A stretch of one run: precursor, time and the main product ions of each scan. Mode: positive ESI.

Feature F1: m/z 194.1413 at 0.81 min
strong (>30%): 86.0980 109.9612 128.9862 129.1019 146.9969 164.9826 170.0662 174.9982 175.1202 183.0241
medium (5-30%): 84.0442 89.0552 91.0567 100.9918 105.0367 112.0677 116.9624 133.0879 135.0042 135.0444 152.9980 174.0910

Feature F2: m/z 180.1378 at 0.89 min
strong (>30%): 86.0974
medium (5-30%): 84.0425 85.0838 100.9920 101.0281 114.0960 123.0448 129.1026 130.0829 131.0926 136.0785 136.9554 139.9705 140.0418 144.9546 145.0361 147.1118 151.0411 158.0729 161.0804 163.0210 165.0540

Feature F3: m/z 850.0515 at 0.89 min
strong (>30%): 808.0046
medium (5-30%): 175.9923 227.9288 228.9133 234.0393 243.9395 245.9379 246.9265 248.9153 249.1114 254.9679 339.9437 451.9594 563.9644 583.9719 655.9680 675.9772 809.0049
weak (<5%): 210.9164 299.9306 357.1879 564.9940

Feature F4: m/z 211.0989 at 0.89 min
strong (>30%): 105.0326 149.0608
medium (5-30%): 84.0797 95.0513 95.0685 98.0606 99.0027 104.9823 110.0699 121.0848 124.1180 129.0723 135.1190 145.9350 145.9620 150.0663 185.0939 191.9648 193.0008 195.0670 195.1366 198.1170

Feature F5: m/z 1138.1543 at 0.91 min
strong (>30%): 217.1559
medium (5-30%): 215.1436 218.1586 219.1360 921.9960
weak (<5%): 116.0711 132.1016 171.1545 173.1266 199.1416

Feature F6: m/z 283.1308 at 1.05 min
strong (>30%): 120.0804 152.0573
medium (5-30%): 105.0708 110.0395 121.0863 136.0793 182.0809 265.1283 283.1269
weak (<5%): 81.1115 84.0436 86.0974 90.0573 103.0498 108.9649 118.9773 129.1022 135.0263 157.1205 195.0782 233.0438 241.9792

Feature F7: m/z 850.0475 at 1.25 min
strong (>30%): 807.9991
medium (5-30%): 155.9827 212.9134 227.9287 245.9383 299.9350 471.9750 523.9666 543.9499 563.9664 675.9826 693.9990 809.0019 850.0374
weak (<5%): 190.9548 228.9077 241.9462 339.9469 460.9814 583.9793 625.5457 810.0320

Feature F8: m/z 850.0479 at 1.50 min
strong (>30%): 808.0004
medium (5-30%): 182.9709 227.9240 229.1596 245.9365 299.9272 337.9472 431.9472 583.9754 655.9733 675.9835 808.1445 809.0042 850.0573
weak (<5%): 155.0008 228.9219 275.0811 401.1263 599.4268 684.5001 810.0102 847.3361

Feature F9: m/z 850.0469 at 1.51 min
strong (>30%): 808.0000
medium (5-30%): 175.9877 227.9245 228.9136 583.9711 675.9772 676.0184 809.0098 850.0520
weak (<5%): 165.9469 212.9163 229.1541 229.9219 236.9641 247.9326 319.9347 451.9611 460.9766 486.5151 523.9523 543.9730 563.9625

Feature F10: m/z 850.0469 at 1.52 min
strong (>30%): 808.0016
medium (5-30%): 227.9273 228.9108 229.1582 245.9380 359.9493 655.9729 675.9785 695.9926 809.0004
weak (<5%): 132.9959 173.9935 212.9140 233.9822 241.9724 319.9321 328.9656 411.9427 431.9456 432.9241 523.9507 810.0200

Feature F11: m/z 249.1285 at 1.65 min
strong (>30%): 150.0583 249.1285
medium (5-30%): 84.9587 93.0143 100.9711 119.0691 132.1112 145.0568 156.0729 158.9768 167.0468 170.0650 170.9644 175.1221 181.1018 183.0372 189.0324 208.9766 221.0405 232.1585 234.1506 239.0474

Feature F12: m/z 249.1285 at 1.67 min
strong (>30%): 150.0602
medium (5-30%): 84.9610 102.9729 104.0545 131.9822 133.0357 134.9749 144.9580 151.0619 152.0605 159.1224 161.0124 175.0285 179.1137 181.0345 185.9955 193.0393 199.1501 202.1212 206.0351 207.0523 221.0292

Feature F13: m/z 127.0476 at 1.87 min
strong (>30%): 84.9600
medium (5-30%): 81.0318 82.0276 83.0486 89.9393 94.0277 97.0308 97.0651 101.0311 104.0114 109.0050 109.0419 117.0568
weak (<5%): 110.0462 119.0000

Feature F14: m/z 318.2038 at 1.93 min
strong (>30%): 86.0982 171.1518 185.1687 200.1410 201.1199 205.0864 228.1358
medium (5-30%): 88.9509 130.0792 138.9346 139.9779 147.0833 148.0589 149.0657 152.0355 169.0585 173.0185 173.1287 199.1474 215.1399 242.9053 255.1335

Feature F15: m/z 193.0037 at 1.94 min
strong (>30%): 84.9591 128.9918 135.0464 193.0048
medium (5-30%): 86.0966 88.9510 110.9739 112.0781 113.1395 118.9408 120.0235 131.1368 146.9965 149.0793 156.0783 157.0715 164.9887 165.0168 166.9856 174.9889 183.0148 185.0001

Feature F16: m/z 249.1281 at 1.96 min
strong (>30%): 104.0537 249.1286
medium (5-30%): 84.9604 86.0993 88.0220 95.0847 98.9753 105.0573 118.0849 122.0314 144.9590 145.0220 148.0637 148.9786 156.0891 162.9735 163.0242 181.0449 188.9722 190.1084 201.1276 208.9750

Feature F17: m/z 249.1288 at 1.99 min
strong (>30%): 104.0538
medium (5-30%): 84.9595 105.0540 120.0832 145.9577 161.9582 162.9741 163.0306 201.1216 249.1327
weak (<5%): 100.9692 126.1370 139.9998 163.9723 181.0438 190.9651 202.1279 202.1505 203.1279 203.9832 231.1252 232.1062

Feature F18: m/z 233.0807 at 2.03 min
strong (>30%): 84.9614 85.0291 113.9642 162.9705 180.9828 193.0037 233.0795
medium (5-30%): 115.9646 127.0483 128.9895 131.9770 132.0849 144.9583 146.9742 161.9848 172.0138 173.0818 181.9592 186.9861 201.9424 204.0307 208.9789

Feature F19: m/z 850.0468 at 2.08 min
strong (>30%): 808.0054
medium (5-30%): 227.9286 245.9432 246.9286 248.9186 563.9661 675.9901 809.0094 810.0148 850.0469
weak (<5%): 123.9956 171.1884 175.9906 207.9049 212.9162 228.9164 238.9539 264.8947 523.9443 543.9510 616.4879 629.1449

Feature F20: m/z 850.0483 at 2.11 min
strong (>30%): 807.9997
medium (5-30%): 164.9579 204.0913 245.9405 248.9163 319.9370 339.9464 675.9796 809.0060 810.0175
weak (<5%): 186.9611 212.9168 222.0095 225.9410 227.9315 246.9211 340.0882 345.9216 354.7880 543.9647 563.9662 656.5675

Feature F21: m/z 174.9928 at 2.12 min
strong (>30%): 84.9590 100.9936 165.0053
medium (5-30%): 74.9788 85.9662 98.9759 104.9863 104.9970 105.0744 110.0689 112.9892 117.0287 117.9354 118.9420 119.0021 123.0679 128.9702 128.9906 147.0002 153.9795 155.9787 156.9956

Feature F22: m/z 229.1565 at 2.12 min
strong (>30%): 105.0335 149.0573 229.1590
medium (5-30%): 79.0564 100.9714 130.0923 131.9712 135.0712 144.9604 150.0633 155.1137 183.1360 186.1103 187.1416 190.9651 200.1468 203.0478 211.0897 211.1160 211.1680 212.0667 212.1375

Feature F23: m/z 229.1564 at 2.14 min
strong (>30%): 149.0594 229.1577
medium (5-30%): 84.9580 85.0654 86.1000 88.0426 95.0486 100.9666 105.0369 118.0175 119.9751 120.0804 128.0207 135.0994 139.0372 144.9806 162.0316 172.0768 180.0404 199.0924 203.9607 219.1466

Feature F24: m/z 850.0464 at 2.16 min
strong (>30%): 807.9974
medium (5-30%): 543.9597 675.9866 809.0097 850.0494
weak (<5%): 120.0703 157.0746 207.9250 212.9218 225.9325 228.9090 245.9387 248.9167 315.9522 434.9981 523.9539 563.9675 595.0792 625.6139 655.9645 693.9877 695.9934

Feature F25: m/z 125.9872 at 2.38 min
strong (>30%): 84.9606 101.0335
medium (5-30%): 79.0183 85.9656 86.0279 88.0212 89.0273 97.9964 102.9705 107.0902 112.9644

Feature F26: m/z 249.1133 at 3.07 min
strong (>30%): 144.0593 249.1093
medium (5-30%): 115.0560 115.0758 117.0901 127.0747 139.0053 139.0753 144.9743 145.0918 146.0585 149.1209 155.0604 157.0682 159.0770 171.0680 186.0919 191.1397 205.1362 209.0934 211.0334 229.1129

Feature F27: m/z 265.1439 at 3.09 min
strong (>30%): 265.1436
medium (5-30%): 85.0278 99.0416 120.0819 130.0600 135.0594 145.1015 149.0948 161.1312 162.1312 169.0720 182.0858 183.1344 193.0847 216.0297 216.0785 225.1029 227.1609 236.0965 247.1026 249.0848 258.1326

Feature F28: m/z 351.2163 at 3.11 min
strong (>30%): 351.2158
medium (5-30%): 86.0970 97.0647 131.0870 134.0981 140.0689 145.1002 157.0789 163.1242 204.1032 207.0660 232.1533 233.1842 234.1118 246.2003 271.1689 279.2061 300.0150 308.1253 309.1468 349.1715 349.2077

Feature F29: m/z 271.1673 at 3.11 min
strong (>30%): 105.0348 149.0606
medium (5-30%): 91.0535 123.0471 150.0642 211.0998
weak (<5%): 81.0739 84.0804 93.0702 98.9776 107.0860 120.0804 124.9991 125.0620 130.0550 149.0177 179.1095 197.1381 198.1301 202.1600 224.1437 228.1969

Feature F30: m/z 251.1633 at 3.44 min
strong (>30%): 251.1614
medium (5-30%): 94.0655 111.0849 126.1016 137.0719 147.1218 165.0946 185.0816 208.1372 215.1164 229.1115 245.0700
weak (<5%): 91.0556 97.0660 123.0433 151.1147 171.1183 189.1147 191.1184 192.0859 193.0358 232.0785

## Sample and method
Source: Homo sapiens
Acquired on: maXis
Recent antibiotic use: <1 month
Extract: ethanol extraction
Material: stool
Clinical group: rotavirus vaccine responder
Data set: CMI - UVA Fecal Metabolomics 10.11.2018
MassIVE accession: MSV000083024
